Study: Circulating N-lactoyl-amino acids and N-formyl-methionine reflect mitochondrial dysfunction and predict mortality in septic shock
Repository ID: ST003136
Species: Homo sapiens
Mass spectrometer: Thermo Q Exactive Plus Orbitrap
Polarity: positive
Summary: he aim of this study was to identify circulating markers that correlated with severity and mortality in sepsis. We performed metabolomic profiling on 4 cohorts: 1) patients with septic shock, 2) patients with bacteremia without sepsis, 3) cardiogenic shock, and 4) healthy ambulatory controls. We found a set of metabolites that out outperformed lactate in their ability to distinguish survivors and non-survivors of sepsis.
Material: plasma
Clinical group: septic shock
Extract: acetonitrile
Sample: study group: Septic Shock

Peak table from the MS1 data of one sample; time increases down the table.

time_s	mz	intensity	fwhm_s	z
111	384.274	2.2e5	5	-
111	512.335	2.2e5	7	1
111	359.123	1.4e5	7	-
111	316.121	1.3e5	16	-
111	878.697	1.2e5	15	-
111	275.122	8.7e4	12	-
111	562.206	7.6e4	5	-
112	762.232	1.1e6	9	1
112	87.055	8.9e5	14	-
112	781.357	4.9e5	10	-
112	321.131	3.3e5	16	-
112	330.137	2.9e5	17	-
112	320.124	2.7e5	29	-
112	525.287	1.4e5	12	-
112	213.098	1.3e5	19	-
112	274.201	9.2e4	6	-
112	106.065	8.7e4	61	-
112	117.054	8.3e4	10	-
113	129.066	9.9e5	10	-
113	349.183	8.4e5	17	1
113	437.235	2.8e5	16	-
113	192.159	2.2e5	10	-
113	373.205	2.1e5	36	-
113	462.202	2.0e5	12	-
113	285.180	1.7e5	14	-
113	522.223	1.5e5	23	-
113	415.253	1.5e5	10	-
113	385.254	1.3e5	9	-
113	535.118	1.2e5	7	-
113	463.305	1.2e5	10	-
113	194.066	1.1e5	10	-
113	609.388	1.0e5	23	-
115	305.157	8.3e5	16	1
115	393.209	5.4e5	19	1
115	149.071	1.7e5	28	-
115	453.209	1.4e5	21	-
115	873.772	1.2e5	25	-
115	699.270	1.2e5	13	-
116	118.086	5.5e5	13	-
116	371.227	5.0e5	19	-
116	277.105	2.7e5	14	-
116	107.070	8.6e4	13	-
116	246.068	7.9e4	10	-
116	70.040	7.9e4	10	-
116	221.138	7.7e4	8	-
117	261.131	5.6e5	15	-
117	821.224	2.8e5	23	-
117	90.912	2.3e5	8	-
117	130.086	2.0e5	32	-
117	481.262	1.2e5	19	-
117	259.050	7.4e4	21	-
118	697.264	1.1e6	15	1
118	212.149	7.4e5	13	-
118	303.065	7.0e5	25	1
118	365.157	4.4e5	16	-
118	346.232	4.2e5	16	-
118	217.104	4.1e5	13	-
118	390.259	3.1e5	20	-
118	409.183	2.8e5	17	-
118	99.044	2.4e5	8	-
118	874.784	1.6e5	22	1
118	300.184	1.3e5	13	-
118	497.235	1.0e5	14	-
119	162.091	1.1e6	12	1
119	133.086	9.6e5	15	-
119	89.059	6.6e5	10	-
119	177.112	4.9e5	13	-
119	601.112	2.0e5	13	-
119	314.146	1.9e5	13	-
119	175.086	1.8e5	14	-
119	94.065	1.6e5	29	-
119	323.042	1.6e5	20	-
119	322.176	1.4e5	9	-
119	244.190	1.3e5	24	-
119	140.082	1.1e5	22	-
119	526.292	1.1e5	8	-
119	163.086	1.0e5	7	-
119	945.442	1.0e5	7	-
119	212.118	9.4e4	24	-
119	109.076	7.9e4	34	-
119	772.620	6.8e4	7	-
120	165.063	1.0e6	12	1
120	226.180	1.5e5	24	-
120	233.078	1.5e5	12	-
120	729.588	7.6e4	9	-
122	301.046	4.5e5	23	-
122	301.042	4.2e5	23	-
122	307.137	3.8e5	9	-
122	328.204	3.2e5	17	-
122	241.153	2.3e5	15	-
122	652.410	1.5e5	28	-
122	76.076	1.4e5	12	-
122	339.015	1.3e5	29	-
122	188.139	1.3e5	12	-
122	344.206	1.3e5	16	-
122	341.228	9.3e4	14	-
123	251.175	8.5e5	19	1
123	89.059	6.8e5	5	-
123	677.270	6.3e5	13	1
123	477.310	5.6e5	22	-
123	143.086	4.9e5	27	-
123	482.293	4.5e5	9	-
123	168.123	3.9e5	10	-
123	660.243	3.9e5	15	1
123	122.060	3.7e5	52	-
123	682.226	2.6e5	14	1
123	181.037	2.3e5	12	-
123	90.912	2.1e5	7	-
123	434.285	2.1e5	20	-
123	285.155	1.7e5	9	-
123	101.060	1.4e5	14	-
123	173.078	1.3e5	12	-
123	143.101	1.0e5	8	-
123	75.263	1.0e5	23	-
123	262.134	9.8e4	10	-
123	125.107	7.6e4	9	-
123	399.330	6.9e4	6	-
123	705.580	6.2e4	6	-
123	140.071	6.1e4	19	-
124	167.081	3.9e5	13	-
124	160.108	3.1e5	14	-
124	283.049	2.6e5	23	-
124	443.133	1.9e5	13	-
124	172.079	1.3e5	20	-
124	575.372	1.1e5	10	-
124	585.269	9.2e4	10	-
124	134.089	7.7e4	8	-
125	143.087	4.2e5	17	-
125	188.037	1.5e5	24	-
125	565.362	1.4e5	23	-
125	904.590	1.3e5	5	-
125	145.088	9.1e4	13	-
125	803.287	8.9e4	14	-
125	489.816	6.4e4	12	-
126	168.065	2.6e5	24	-
126	301.074	2.2e5	7	-
126	188.103	8.9e4	13	-
126	119.068	6.1e4	8	-
127	99.044	2.4e5	14	-
127	172.074	1.7e5	5	-
127	627.534	1.3e5	8	-
127	696.437	1.3e5	27	-
127	740.462	1.1e5	27	-
127	558.124	9.6e4	39	-
127	359.114	9.0e4	24	-
127	96.081	7.8e4	8	-
127	169.133	7.7e4	42	-
127	792.347	7.1e4	16	-
127	81.053	7.1e4	23	-
129	126.066	5.6e5	15	-
129	535.231	5.4e5	21	1
129	257.070	1.5e5	20	-
129	423.776	1.3e5	23	-
129	172.077	1.2e5	7	-
129	126.037	9.1e4	19	-
129	125.000	8.9e4	21	-
129	470.331	8.8e4	9	-
129	173.128	8.0e4	12	-
129	97.076	5.7e4	21	-
130	564.358	5.9e5	24	-
130	578.222	5.4e5	15	-
130	301.078	4.0e5	22	-
130	445.288	3.2e5	14	-
130	90.912	2.7e5	7	-
130	401.261	2.7e5	16	-
130	608.384	2.6e5	27	-
130	259.190	2.3e5	13	-
130	850.306	2.1e5	27	1
130	524.788	1.7e5	5	-
130	577.366	1.6e5	34	-
130	194.103	1.6e5	13	-
130	243.054	1.6e5	34	-
130	480.344	1.5e5	14	-
130	518.233	1.4e5	8	-
130	535.275	1.4e5	12	-
130	467.803	1.2e5	31	-
130	435.283	1.1e5	12	-
130	342.086	1.1e5	23	-
130	186.087	1.1e5	7	-
130	91.023	1.0e5	21	-
130	562.206	1.0e5	12	-
130	257.174	9.8e4	12	-
130	833.410	7.7e4	10	-
130	535.069	7.2e4	9	-
130	134.048	6.1e4	12	-
131	80.049	5.8e5	5	-
131	518.222	2.2e5	16	-
131	357.235	1.8e5	9	-
131	167.073	1.7e5	12	-
131	369.282	1.3e5	14	-
131	116.033	1.2e5	9	-
131	768.340	1.2e5	15	-
131	536.254	1.1e5	9	-
131	163.086	5.8e4	7	-
132	143.078	1.1e6	15	-
132	130.032	2.7e5	47	-
132	379.750	1.1e5	14	-
132	535.335	8.7e4	14	-
132	491.179	8.6e4	8	-
133	126.066	5.9e5	6	-
133	514.357	7.1e4	9	-
134	104.071	7.0e5	14	-
134	130.159	3.3e5	21	-
134	171.076	2.0e5	44	-
134	639.243	1.4e5	34	-
134	767.342	1.1e5	9	-
134	466.352	1.1e5	24	-
134	416.263	8.6e4	8	-
134	438.297	6.1e4	9	-
134	138.066	6.1e4	30	-
134	840.204	5.7e4	14	-
134	793.360	5.2e4	9	-
135	544.339	9.9e5	13	-
135	492.191	3.7e5	45	-
135	379.248	2.5e5	6	-
135	568.338	2.0e5	12	-
135	791.346	1.3e5	34	-
135	533.342	1.3e5	11	-
135	98.984	8.4e4	12	-
135	875.788	4.9e4	14	-
137	556.125	7.9e5	41	-
137	670.228	3.4e5	8	1
137	127.087	3.3e5	13	-
137	467.301	2.4e5	20	-
137	546.355	2.4e5	12	1
137	489.314	2.2e5	22	-
137	445.789	1.0e5	13	-
137	194.066	9.0e4	9	-
137	341.251	6.5e4	16	-
137	552.195	6.3e4	20	-
137	95.060	5.3e4	25	-
137	124.039	5.2e4	7	-
138	398.078	8.5e4	20	-
139	333.144	8.0e5	29	1
139	372.201	7.3e5	19	-
139	240.159	2.5e5	13	-
139	510.355	1.7e5	11	-
139	388.196	1.1e5	14	-
139	213.098	1.0e5	13	-
139	493.194	1.0e5	15	-
139	213.148	7.8e4	17	-
139	413.306	7.3e4	23	-
139	108.044	5.1e4	9	-
140	128.045	7.4e5	59	-
140	184.108	3.2e5	24	-
140	154.050	2.9e5	11	-
140	423.275	2.5e5	33	-
140	177.066	2.4e5	14	-
140	557.129	2.0e5	38	-
140	359.221	1.8e5	14	-
140	172.079	1.0e5	18	-
140	416.336	9.8e4	21	-
140	550.244	9.7e4	12	-
140	442.352	8.8e4	13	-
140	160.076	8.2e4	9	-
140	743.291	7.9e4	25	-
140	533.841	7.0e4	21	-
140	193.122	6.3e4	22	-
140	876.797	6.3e4	9	-
140	894.320	5.4e4	6	-
140	179.143	5.4e4	12	-
140	529.293	5.3e4	15	-
140	122.096	5.2e4	9	-
140	428.069	4.7e4	5	-
141	446.289	1.1e6	38	-
141	80.049	5.9e5	27	-
141	136.039	5.2e5	9	1
141	542.322	2.3e5	8	1
141	551.191	2.1e5	19	-
141	750.373	1.5e5	13	1
141	169.097	1.5e5	19	-
141	591.351	1.2e5	28	1
141	496.377	1.2e5	12	-
141	175.047	1.1e5	8	-
141	489.816	9.7e4	13	-
141	526.292	8.8e4	18	-
141	496.370	8.5e4	8	-
141	872.769	8.5e4	8	-
141	487.389	7.6e4	9	-
141	318.254	6.7e4	13	-
141	785.652	6.0e4	12	-
141	146.980	6.0e4	11	-
141	902.813	5.7e4	12	-
141	261.123	5.0e4	11	-
141	867.278	4.8e4	6	-
143	498.345	7.2e5	14	1
143	518.322	5.7e5	9	1
143	151.061	2.8e5	12	-
143	328.248	2.7e5	25	-
143	968.487	1.6e5	13	-
143	241.093	1.3e5	9	-
143	534.296	1.2e5	7	-
143	496.302	1.2e5	9	-
143	194.081	1.1e5	16	-
143	554.392	9.3e4	6	-
143	511.829	8.6e4	18	-
143	199.001	8.4e4	20	-
143	322.100	8.1e4	19	-
143	780.454	7.7e4	16	-
143	967.635	7.2e4	7	-
143	109.101	6.9e4	35	-
143	211.133	6.9e4	21	-
143	601.284	6.1e4	14	-
143	135.080	6.0e4	18	-
143	615.244	5.7e4	12	-
144	159.076	1.8e5	11	-
144	172.065	7.5e4	7	-
144	137.046	6.0e4	8	-
145	277.118	8.2e4	9	-
145	152.070	6.6e4	34	-
146	350.116	7.7e5	29	-
146	484.363	6.9e5	27	1
146	480.308	6.2e5	14	1
146	468.308	4.9e5	22	1
146	170.081	4.7e5	14	-
146	989.466	4.4e5	20	1
146	463.317	4.0e5	40	-
146	482.324	3.9e5	15	1
146	447.293	3.3e5	38	-
146	502.292	3.2e5	17	-
146	482.361	2.8e5	12	1
146	967.484	2.7e5	13	-
146	152.028	2.2e5	9	-
146	511.327	1.8e5	12	-
146	276.199	1.8e5	15	-
146	241.180	1.8e5	23	-
146	435.198	1.5e5	7	-
146	275.187	1.5e5	19	-
146	238.107	1.4e5	22	-
146	119.085	1.3e5	53	-
146	607.347	1.1e5	21	-
146	172.064	1.0e5	20	-
146	317.150	1.0e5	28	-
146	504.343	9.6e4	14	-
146	223.169	9.4e4	26	-
146	319.128	9.2e4	9	-
146	757.270	8.9e4	20	1
146	338.232	8.4e4	21	-
146	163.148	8.4e4	14	-
146	495.378	8.2e4	10	-
146	257.157	8.0e4	27	-
146	488.212	7.2e4	17	-
146	159.117	7.2e4	13	-
146	251.077	6.2e4	7	-
146	121.101	6.1e4	13	-
146	199.180	5.7e4	8	-
146	147.076	5.5e4	8	-
146	85.040	5.0e4	12	-
147	478.292	4.8e5	21	1
147	377.145	4.5e5	32	1
147	432.286	1.7e5	25	-
147	555.353	1.5e5	35	2
147	412.305	1.5e5	39	-
147	177.127	1.4e5	26	-
147	450.295	1.3e5	28	-
147	188.103	1.1e5	12	-
147	385.277	1.0e5	32	-
147	525.390	1.0e5	41	-
147	156.011	9.4e4	27	-
147	104.992	8.1e4	13	-
147	158.081	8.1e4	19	-
147	81.070	7.9e4	11	-
147	577.867	7.9e4	27	-
147	109.032	7.2e4	6	-
147	452.277	6.8e4	15	-
147	432.222	6.7e4	18	-
147	337.142	6.3e4	14	-
147	276.179	5.8e4	8	-
147	329.251	5.3e4	13	-
148	168.065	2.8e5	12	-
148	95.085	9.5e4	47	-
150	414.289	2.0e5	11	-
150	414.322	1.3e5	24	-
150	723.497	9.4e4	9	-
150	313.154	5.9e4	12	-
151	274.183	8.6e5	24	-
151	454.292	2.4e5	24	1
151	150.055	2.1e5	12	-
151	904.350	1.7e5	27	-
152	599.379	1.9e5	26	-
152	161.132	6.6e4	13	-
153	96.044	8.5e5	7	1
153	384.274	3.7e5	27	-
153	658.286	3.4e5	49	1
153	218.096	2.1e5	12	-
153	302.232	1.9e5	31	-
153	228.069	9.1e4	21	-
153	262.130	8.8e4	15	-
153	435.282	8.5e4	9	-
153	520.284	7.4e4	5	-
153	340.271	5.4e4	11	-
153	120.081	5.2e4	17	-
154	490.138	3.9e5	34	-
154	432.335	9.3e4	6	-
154	128.107	6.4e4	41	-
154	93.021	5.0e4	24	-
154	295.061	5.0e4	9	-
156	118.065	7.4e5	7	-
156	600.280	1.3e5	43	-
156	232.064	8.4e4	15	-
